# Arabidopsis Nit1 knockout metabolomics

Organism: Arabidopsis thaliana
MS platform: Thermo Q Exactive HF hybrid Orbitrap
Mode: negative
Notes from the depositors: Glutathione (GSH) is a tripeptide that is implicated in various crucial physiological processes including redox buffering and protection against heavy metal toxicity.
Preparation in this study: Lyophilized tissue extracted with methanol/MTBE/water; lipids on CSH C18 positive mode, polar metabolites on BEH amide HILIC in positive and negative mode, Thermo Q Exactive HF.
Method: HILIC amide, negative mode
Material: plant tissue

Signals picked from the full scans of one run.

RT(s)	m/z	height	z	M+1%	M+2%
509	89.023	2.1e6	-	-	-
509	98.024	1.7e6	-	-	-
509	71.012	1.7e6	-	-	-
509	101.071	1.6e6	-	-	-
509	173.008	9.2e5	-	-	-
509	142.949	8.3e5	-	-	-
509	84.044	7.9e5	-	-	-
509	147.218	7.4e5	-	-	-
509	213.049	5.8e5	-	-	-
509	329.087	5.0e5	-	-	-
509	88.987	4.5e5	-	-	-
510	245.034	2.7e6	-	-	-
510	208.057	6.5e5	-	-	-
510	84.269	1.0e6	-	-	-
510	436.086	6.1e5	-	-	-
510	84.271	5.2e5	-	-	-
510	381.079	2.1e6	-	-	-
510	432.150	1.0e6	-	-	-
510	343.099	4.5e5	-	-	-
511	72.008	2.3e6	1	7	-
511	232.979	9.9e5	-	-	-
511	417.067	3.2e5	-	-	-
512	187.072	3.1e6	-	-	-
512	366.091	2.5e6	1	8	-
512	192.023	7.7e5	-	-	-
512	274.973	4.8e5	-	-	-
512	225.004	4.7e5	-	-	-
512	184.025	4.0e5	-	-	-
512	227.023	3.8e5	-	-	-
512	407.117	3.8e5	-	-	-
512	309.069	2.5e5	-	-	-
512	115.014	3.7e6	-	-	-
512	385.122	2.0e6	-	-	-
512	158.020	1.7e6	-	-	-
512	176.044	1.6e6	-	-	-
512	421.098	1.6e6	-	-	-
512	341.095	1.6e6	-	-	-
512	87.775	1.1e6	-	-	-
512	291.070	1.1e6	-	-	-
512	90.038	9.2e5	-	-	-
512	367.075	6.6e5	-	-	-
512	87.777	5.2e5	-	-	-
512	549.139	4.5e5	-	-	-
512	75.007	4.2e5	-	-	-
512	291.036	4.0e5	-	-	-
512	489.169	3.9e5	-	-	-
512	261.025	3.7e5	-	-	-
512	362.037	2.5e5	-	-	-
513	373.084	2.9e6	1	5	-
513	343.995	1.3e6	1	12	-
513	462.041	6.7e5	-	-	-
513	111.008	6.2e5	-	-	-
513	345.046	5.9e5	-	-	-
513	355.111	5.9e5	-	-	-
513	383.106	5.7e5	-	-	-
513	389.058	5.0e5	-	-	-
513	367.052	4.6e5	-	-	-
513	255.055	3.8e5	-	-	-
513	89.049	3.1e5	-	-	-
513	413.099	3.0e5	-	-	-
513	565.113	2.7e5	-	-	-
513	90.031	2.5e5	-	-	-
513	202.035	3.6e6	-	-	-
513	275.041	3.0e6	1	13	-
513	238.043	2.5e6	-	-	-
513	135.017	2.1e6	-	-	-
513	221.030	2.0e6	1	9	26
513	129.018	1.9e6	-	-	-
513	221.066	1.8e6	-	-	-
513	235.046	1.8e6	-	-	-
513	131.034	1.7e6	-	-	-
513	237.044	1.3e6	-	-	-
513	301.020	1.3e6	-	-	-
513	188.056	1.1e6	-	-	-
513	197.990	1.1e6	-	-	-
513	87.008	1.1e6	-	-	-
513	101.023	1.1e6	-	-	-
513	319.031	1.0e6	-	-	-
513	173.008	9.2e5	-	-	-
513	88.987	8.8e5	-	-	-
513	174.040	8.6e5	-	-	-
513	193.035	8.6e5	-	-	-
513	276.036	8.5e5	-	-	-
513	204.051	8.4e5	-	-	-
513	96.968	8.3e5	-	-	-
513	117.018	8.0e5	-	-	-
513	517.164	7.8e5	-	-	-
513	100.932	7.3e5	-	-	-
513	72.992	6.9e5	-	-	-
513	105.031	6.8e5	-	-	-
513	168.990	6.7e5	-	-	-
513	233.030	6.6e5	-	-	-
513	244.963	6.3e5	-	-	-
513	353.037	6.1e5	-	-	-
513	145.013	5.7e5	-	-	-
513	241.047	5.5e5	-	-	-
513	265.057	5.2e5	-	-	-
513	248.078	4.8e5	-	-	-
513	234.025	4.6e5	-	-	-
513	118.997	4.4e5	-	-	-
513	273.025	4.2e5	-	-	-
513	400.111	4.2e5	-	-	-
513	105.018	4.1e5	-	-	-
513	96.959	4.1e5	-	-	-
513	103.003	4.1e5	-	-	-
513	265.039	3.9e5	-	-	-
513	85.028	3.8e5	-	-	-
513	218.067	3.8e5	-	-	-
513	194.049	3.6e5	-	-	-
513	361.139	3.6e5	-	-	-
513	144.029	3.6e5	-	-	-
513	376.110	3.5e5	-	-	-
513	219.051	3.3e5	-	-	-
513	471.166	3.3e5	-	-	-
513	305.045	3.1e5	-	-	-
513	214.987	3.0e5	-	-	-
513	278.052	3.0e5	-	-	-
513	370.104	2.9e5	-	-	-
513	403.053	2.7e5	-	-	-
513	419.047	2.7e5	-	-	-
513	142.998	2.7e5	-	-	-
513	229.035	2.6e5	-	-	-
513	113.023	2.5e5	-	-	-
513	217.083	6.1e5	-	-	-
513	302.072	3.6e5	-	-	-
513	172.022	3.0e5	-	-	-
514	231.061	8.2e5	-	-	-
514	390.098	4.2e5	-	-	-
514	281.088	3.5e5	-	-	-
514	446.152	3.1e5	-	-	-
514	272.087	3.0e5	-	-	-
514	404.105	1.2e6	1	13	-
514	277.104	7.0e5	-	-	-
514	233.078	4.7e5	-	-	-
514	455.098	4.6e5	-	-	-
514	254.015	2.9e5	-	-	-
514	208.054	2.7e5	-	-	-
514	344.110	2.6e5	-	-	-
515	332.084	2.1e6	-	-	-
515	260.025	6.9e5	-	-	-
515	263.089	4.4e5	-	-	-
515	445.143	3.1e5	-	-	-
515	165.002	3.1e5	-	-	-
515	95.024	1.3e6	-	-	-
515	216.023	6.8e5	-	-	-
515	329.083	6.6e5	-	-	-
515	254.982	4.7e5	-	-	-
515	271.974	2.9e5	-	-	-
516	148.061	1.5e6	-	-	-
516	111.019	1.1e6	-	-	-
516	401.142	1.1e6	-	-	-
516	301.056	8.0e5	-	-	-
516	269.088	5.2e5	-	-	-
516	194.041	4.4e5	-	-	-
516	129.231	4.0e5	-	-	-
516	71.024	2.8e5	-	-	-
516	269.027	2.8e5	-	-	-
516	61.996	2.6e5	-	-	-
516	263.100	3.7e6	1	7	-
516	91.002	2.0e6	-	-	-
516	70.029	6.8e5	-	-	-
516	199.033	3.7e5	-	-	-
517	96.008	2.7e5	-	-	-
517	473.163	3.7e6	1	15	-
517	186.051	9.7e5	-	-	-
517	266.071	9.4e5	-	-	-
518	300.082	1.0e6	-	-	-
518	306.077	2.9e5	-	-	-
519	292.068	1.1e6	-	-	-
519	150.022	7.5e5	-	-	-
519	194.012	5.5e5	-	-	-
519	238.075	3.6e5	-	-	-
519	488.163	2.8e6	1	23	-
519	215.032	1.3e6	-	-	-
519	145.560	1.3e6	-	-	-
519	146.532	1.3e6	-	-	-
519	182.996	1.1e6	-	-	-
519	301.020	9.8e5	-	-	-
519	105.074	7.8e5	-	-	-
519	151.076	7.0e5	-	-	-
519	161.056	6.1e5	-	-	-
519	108.011	5.6e5	-	-	-
519	319.031	5.6e5	-	-	-
519	120.011	5.3e5	-	-	-
519	598.095	5.2e5	-	-	-
519	383.115	5.1e5	-	-	-
519	336.094	4.9e5	-	-	-
519	194.049	4.6e5	-	-	-
519	255.055	4.4e5	-	-	-
519	131.034	4.3e5	-	-	-
519	237.019	3.9e5	-	-	-
519	85.028	3.8e5	-	-	-
519	265.057	3.5e5	-	-	-
519	223.028	3.0e5	-	-	-
519	347.018	2.9e5	-	-	-
519	214.033	2.9e5	-	-	-
519	130.047	2.9e5	-	-	-
519	325.115	2.7e5	-	-	-
519	419.047	2.7e5	-	-	-
519	252.044	2.7e5	-	-	-
